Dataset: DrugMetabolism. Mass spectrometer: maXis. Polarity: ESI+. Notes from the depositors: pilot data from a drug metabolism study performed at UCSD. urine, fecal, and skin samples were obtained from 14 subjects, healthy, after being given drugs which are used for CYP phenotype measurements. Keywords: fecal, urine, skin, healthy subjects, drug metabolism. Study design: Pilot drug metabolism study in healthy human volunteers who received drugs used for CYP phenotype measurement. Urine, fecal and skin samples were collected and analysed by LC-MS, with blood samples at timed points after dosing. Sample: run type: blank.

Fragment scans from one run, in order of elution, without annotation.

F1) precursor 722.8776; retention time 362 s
strong (>30%): 108.082 117.088 137.104 175.130 233.175
medium (5-30%): 87.038 99.077 101.092 115.073 118.090 133.085 157.120 166.125 234.174 291.214 292.221 349.255 407.295 424.245 465.349 484.357 663.459

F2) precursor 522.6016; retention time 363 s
strong (>30%): 522.600
medium (5-30%): 156.021 270.323 293.852 298.350 328.841 337.097 348.163 463.340 483.434 501.057
weak (<5%): 247.898 258.842 291.095 301.137 301.271 392.279 396.694 400.796 404.225 481.291 519.361

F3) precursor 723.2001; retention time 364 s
strong (>30%): 117.089 137.105 175.132 233.177
medium (5-30%): 99.076 101.089 115.072 138.111 157.121 166.125 168.063 173.110 176.135 195.157 291.213 349.261 425.283 429.372 599.431 607.372 667.809 715.519

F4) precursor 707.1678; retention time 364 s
strong (>30%): 365.139 707.165
medium (5-30%): 223.059 225.047 297.075 299.067 301.062 337.105 357.073 361.020 366.135 372.103 373.097 374.103 429.091 431.087
weak (<5%): 298.077 300.065 355.076 359.029 446.133 447.128

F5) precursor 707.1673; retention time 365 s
strong (>30%): 365.136 707.167
medium (5-30%): 167.053 215.136 225.059 287.008 299.052 337.104 355.068 357.074 366.142 371.111 372.103 373.098 374.104 429.083 430.083 431.092 431.111 445.142 447.118 455.292

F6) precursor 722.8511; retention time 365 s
strong (>30%): 117.088 137.104 166.126 175.132 233.175
medium (5-30%): 99.077 108.084 115.074 176.140 195.154 231.160 251.181 273.203 291.222 308.849 367.279 373.241 407.290 484.356 495.265 541.396 663.461

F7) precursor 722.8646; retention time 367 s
strong (>30%): 115.072 117.089 137.104 166.128 175.131 233.182
medium (5-30%): 87.040 99.077 108.084 157.123 173.115 195.150 204.149 224.171 234.177 262.196 291.217 349.253 365.140 367.274 483.347 667.450

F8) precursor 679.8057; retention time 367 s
strong (>30%): 337.106 365.137
medium (5-30%): 338.111 366.141 677.114
weak (<5%): 467.306

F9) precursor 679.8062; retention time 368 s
strong (>30%): 337.105 365.137
medium (5-30%): 338.109 366.138 677.124
weak (<5%): 496.849

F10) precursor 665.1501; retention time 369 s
strong (>30%): 108.083 117.088 166.128 175.132 195.149 291.224
medium (5-30%): 115.077 137.106 159.137 204.154 225.152 233.153 233.177 309.229 349.263 367.268 439.202 495.273 541.408 551.332 607.382 663.464

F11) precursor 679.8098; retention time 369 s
strong (>30%): 337.105 365.135
medium (5-30%): 338.106 366.139

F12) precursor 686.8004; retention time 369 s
strong (>30%): 686.801
medium (5-30%): 108.084 115.071 117.090 119.081 139.034 157.127 232.109 273.182 291.176 306.203 313.201 325.222 337.103 341.263 371.098 378.304 449.079 472.974 526.817 612.931 676.974

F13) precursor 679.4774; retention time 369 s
strong (>30%): 337.105 365.135
medium (5-30%): 338.111 366.140 409.265

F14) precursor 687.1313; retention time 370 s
strong (>30%): 687.131
medium (5-30%): 118.093 157.119 175.090 233.179 244.166 261.135 262.138 271.024 291.216 337.104 407.313 525.344 563.397 621.872 643.602 646.567 657.460 683.104 684.497 685.503 685.609

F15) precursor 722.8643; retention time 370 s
strong (>30%): 108.085 117.089 137.104 166.129 175.130 233.173
medium (5-30%): 87.039 99.077 101.091 115.071 157.121 160.140 173.116 195.151 253.198 262.197 291.219 349.258 365.136 367.269 407.299 657.477

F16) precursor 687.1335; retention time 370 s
strong (>30%): 687.135
medium (5-30%): 126.054 157.121 166.128 171.101 185.116 195.149 204.154 257.264 306.205 325.227 364.248 371.231 380.251 429.280 441.320 467.323 519.759 563.361 622.465 685.426 685.596

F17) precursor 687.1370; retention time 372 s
strong (>30%): 687.139
medium (5-30%): 117.087 137.105 157.122 159.142 175.133 186.121 195.141 214.140 222.155 233.174 244.166 301.375 325.216 337.119 345.173 365.140 400.974 624.120 680.396 684.650 685.437

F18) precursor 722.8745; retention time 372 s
strong (>30%): 108.084 117.088 137.104 175.132 233.175 291.218
medium (5-30%): 87.043 99.076 115.072 146.103 159.137 166.126 173.120 215.172 234.176 320.740 349.261 425.306 483.356 600.449 607.383 683.746

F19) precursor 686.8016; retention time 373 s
strong (>30%): 686.803
medium (5-30%): 80.944 117.089 175.136 186.131 206.135 213.120 268.010 302.206 322.229 328.212 335.223 337.105 416.740 438.811 496.325 501.728 524.338 598.060 621.431 681.705 685.172

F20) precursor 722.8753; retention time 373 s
strong (>30%): 108.083 117.087 175.130 233.175
medium (5-30%): 81.066 87.037 99.076 101.092 115.073 137.104 157.116 159.139 166.127 176.135 195.149 204.156 208.105 224.175 291.217 495.265 607.391 608.421

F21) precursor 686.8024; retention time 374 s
strong (>30%): 686.800
medium (5-30%): 108.082 115.075 117.089 175.128 194.109 233.129 283.259 286.856 305.870 337.103 349.265 386.228 484.364 680.462
weak (<5%): 99.080 101.102 291.216 360.758 438.287 662.101 684.656

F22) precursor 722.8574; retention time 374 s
strong (>30%): 99.079 108.084 115.073 117.088 175.133 233.176 291.219
medium (5-30%): 87.073 118.094 137.106 157.125 166.128 195.148 204.164 234.174 309.228 344.899 347.244 349.270 367.268 542.409 607.385

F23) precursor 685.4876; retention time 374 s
strong (>30%): 115.072 337.105
medium (5-30%): 99.044 101.092 117.089 127.000 157.117 249.061 261.136 267.182 276.040 320.139 358.761 365.130 389.274 414.242 441.304 467.810 505.341 626.131 679.800 682.644

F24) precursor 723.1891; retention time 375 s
strong (>30%): 108.083 117.088 175.132
medium (5-30%): 87.041 99.080 101.094 115.075 137.106 166.124 195.146 224.169 233.176 234.179 262.196 291.216 309.231 337.105 349.257 425.320 551.325 663.459 685.430

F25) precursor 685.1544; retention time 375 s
strong (>30%): 115.071 117.088 166.125 173.097 175.132 186.119 213.783 233.172 248.159 253.190 261.160 267.840 325.224 337.099 338.116 360.252 367.154 644.687 669.744 679.467 681.555 683.430

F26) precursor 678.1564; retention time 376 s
strong (>30%): 337.104 365.138
medium (5-30%): 338.108 366.140 439.292 467.305

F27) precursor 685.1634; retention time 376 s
strong (>30%): 117.091 118.094 137.115 194.107 215.170 233.174 267.170 286.856 304.126 306.897 309.215 313.207 325.885 328.180 331.227 337.106 351.732 366.140 410.773 438.794 621.413 682.237

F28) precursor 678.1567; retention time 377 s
strong (>30%): 337.105 365.137
medium (5-30%): 117.088 186.124 247.831 338.107 366.141 389.252 409.270
weak (<5%): 380.257 409.768 438.290 438.795 496.327

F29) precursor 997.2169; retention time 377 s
strong (>30%): 117.088 175.131 337.108
medium (5-30%): 101.092 108.083 118.094 137.105 166.128 195.149 204.157 233.175 262.202 271.210 291.221 320.244 338.104 341.188 367.267 378.281 465.844 523.388 685.426

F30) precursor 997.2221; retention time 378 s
strong (>30%): 175.132 337.107
medium (5-30%): 115.073 117.087 159.139 173.115 195.143 233.174 234.178 253.192 262.196 291.216 338.111 349.761 367.270 407.298 416.308 420.282 425.310 465.347 685.448 686.440

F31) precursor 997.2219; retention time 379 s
strong (>30%): 337.105
medium (5-30%): 87.041 108.083 117.087 137.109 157.121 175.131 204.153 233.176 262.196 338.112 367.263 685.434
weak (<5%): 291.227

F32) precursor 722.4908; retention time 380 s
strong (>30%): 607.393 663.454 664.456
medium (5-30%): 117.088 175.132 233.171 439.208 495.267 496.277 551.330 552.333 608.395 665.461 685.431 686.445
weak (<5%): 108.081 115.072 383.141

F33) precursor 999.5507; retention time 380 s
strong (>30%): 337.106
medium (5-30%): 117.088 175.130 233.174 291.221 338.112 339.111 349.256 685.433 686.437
weak (<5%): 166.128 262.199 291.722

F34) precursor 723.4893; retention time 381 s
strong (>30%): 551.326 607.392 663.452 664.456 685.436
medium (5-30%): 108.083 117.089 383.140 439.202 495.266 496.272 552.334 608.395 665.456 686.436
weak (<5%): 175.130 327.079

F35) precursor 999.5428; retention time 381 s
strong (>30%): 337.106
medium (5-30%): 115.071 117.088 175.132 338.110 685.437 686.433
weak (<5%): 291.217 339.111 407.308

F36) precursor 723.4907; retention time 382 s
strong (>30%): 495.265 607.392 663.454 664.455 685.437
medium (5-30%): 175.133 383.144 439.203 496.272 551.328 552.332 608.396 609.399 665.458 686.437

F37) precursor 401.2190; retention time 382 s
strong (>30%): 352.678 353.682
medium (5-30%): 117.959 135.967 161.962 191.985 199.064 287.976 324.650 348.993 350.985 353.180 354.678 357.001 357.990 378.001 388.014 399.163 399.222 399.301 399.323 399.362

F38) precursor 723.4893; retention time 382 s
strong (>30%): 607.391 663.452 664.456
medium (5-30%): 175.133 439.201 495.267 551.328 552.332 608.395 665.457 685.437
weak (<5%): 117.088 686.434

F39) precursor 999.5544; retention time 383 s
strong (>30%): 337.105
medium (5-30%): 117.088 166.126 175.131 233.175 291.218 338.108 685.444
weak (<5%): 108.083 115.071 349.262 686.441

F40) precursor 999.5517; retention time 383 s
strong (>30%): 337.106
medium (5-30%): 115.074 117.088 175.132 262.196 291.214 338.107 685.435 686.436
weak (<5%): 349.257

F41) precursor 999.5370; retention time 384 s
strong (>30%): 337.106
medium (5-30%): 117.090 159.141 175.133 233.175 291.215 338.112 685.432 686.435
weak (<5%): 195.150 349.259

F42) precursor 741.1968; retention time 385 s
strong (>30%): 175.133 299.063 300.063 355.070 356.081 359.030 429.097 503.110 504.115
medium (5-30%): 99.079 117.091 149.044 225.044 233.177 239.091 281.052 301.061 344.977 496.333 505.129 525.350 687.140

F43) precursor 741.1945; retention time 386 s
strong (>30%): 239.094 299.062 359.033 429.091 503.106 504.106
medium (5-30%): 108.082 117.085 149.044 175.130 281.053 291.217 300.062 301.061 355.070 356.072 360.034 415.032 430.084 438.293 505.101 737.594

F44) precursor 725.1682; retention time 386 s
strong (>30%): 495.269 607.392 663.455 664.458 685.437
medium (5-30%): 108.084 117.087 175.133 439.197 496.267 551.329 552.334 608.396 665.459 686.440
weak (<5%): 157.122 291.215 687.438

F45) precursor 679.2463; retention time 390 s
strong (>30%): 337.104 365.137
medium (5-30%): 247.830 338.110 366.138

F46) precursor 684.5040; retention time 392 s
strong (>30%): 108.083 115.071 117.088 166.126 175.132 195.149 233.175 337.112 366.141 367.145
medium (5-30%): 87.039 99.078 157.123 176.128 291.218 309.227 339.108 349.260 365.136 467.814 541.399 599.452

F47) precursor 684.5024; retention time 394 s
strong (>30%): 87.041 115.074 117.088 157.122 166.127 175.131 233.173 337.104 338.109 367.143
medium (5-30%): 101.091 108.086 137.106 159.137 176.134 234.171 262.194 291.219 339.109 347.244 366.142 425.309

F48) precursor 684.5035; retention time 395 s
strong (>30%): 108.084 115.072 117.088 137.106 175.132 233.173 337.107 366.142
medium (5-30%): 87.039 99.081 157.119 166.134 176.136 204.148 234.115 262.198 291.215 338.127 339.116 367.140 367.268 483.359

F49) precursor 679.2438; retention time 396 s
strong (>30%): 337.105 365.136
medium (5-30%): 117.088 338.108 366.140

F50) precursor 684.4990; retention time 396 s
strong (>30%): 108.083 117.088 137.104 175.132 233.173
medium (5-30%): 87.042 99.077 101.093 115.073 166.126 204.160 224.165 234.177 298.271 337.109 338.109 339.110 365.135 366.136 367.141 386.230 657.477

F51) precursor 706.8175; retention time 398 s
strong (>30%): 365.138
medium (5-30%): 115.071 117.088 144.094 175.135 233.184 329.106 337.106 365.217 366.141 483.384 554.363 690.467 699.599 706.812
weak (<5%): 195.151 224.170 252.032 267.173 386.225 407.334 525.368

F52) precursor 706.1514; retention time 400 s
strong (>30%): 365.137
medium (5-30%): 115.072 117.087 166.126 175.131 233.171 291.221 366.135 706.145
weak (<5%): 193.769 195.153

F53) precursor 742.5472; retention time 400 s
strong (>30%): 117.088 166.126 175.132 233.173
medium (5-30%): 87.041 101.094 108.091 115.071 119.100 137.104 159.134 204.154 244.165 262.195 349.308 367.257 407.303 425.200 433.296 434.294 542.312 723.038

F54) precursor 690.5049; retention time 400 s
strong (>30%): 81.032 108.083 115.073 117.088 137.105 166.126 175.133 186.124 195.150 215.148 233.172 244.168
medium (5-30%): 87.038 99.077 206.139 224.170 253.847 302.209 369.264 389.250 505.339 621.414

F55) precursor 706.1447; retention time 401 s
strong (>30%): 365.134 706.150
medium (5-30%): 101.089 117.089 157.117 166.119 203.101 233.171 252.821 291.210 351.226 366.143 438.286 656.776 680.468 698.972
weak (<5%): 137.103 224.174 234.113 279.198 311.217 468.323

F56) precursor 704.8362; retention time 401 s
strong (>30%): 365.135
medium (5-30%): 101.092 117.088 166.126 175.127 204.157 232.167 233.108 233.178 251.817 267.179 283.263 317.890 337.113 337.139 366.138 367.141 380.256 386.243 409.276 445.267 563.399

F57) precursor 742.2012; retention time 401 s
strong (>30%): 117.089 175.131 233.179
medium (5-30%): 87.040 99.076 101.094 108.083 115.070 116.073 135.095 137.104 157.122 234.182 291.223 292.238 349.268 358.259 408.308 427.943 541.211 705.046 739.602

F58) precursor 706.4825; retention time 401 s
strong (>30%): 365.137 706.482
medium (5-30%): 99.076 108.085 115.069 117.087 118.084 157.120 166.123 175.132 186.121 283.267 291.222 305.873 357.207 366.139 367.146 563.364 660.069 704.838
weak (<5%): 290.844 624.434

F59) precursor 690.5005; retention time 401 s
strong (>30%): 108.083 117.090 166.127 175.132 215.151
medium (5-30%): 87.040 99.076 137.103 157.120 186.127 195.802 214.140 233.173 235.154 244.167 291.210 302.208 389.248 447.298 505.336 563.376 686.439

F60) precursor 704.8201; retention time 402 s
strong (>30%): 365.138
medium (5-30%): 101.097 108.081 117.088 155.071 175.134 213.788 232.118 233.135 233.175 283.259 663.789 704.829
weak (<5%): 243.166 351.255 365.018 367.263 409.269 661.440 702.551
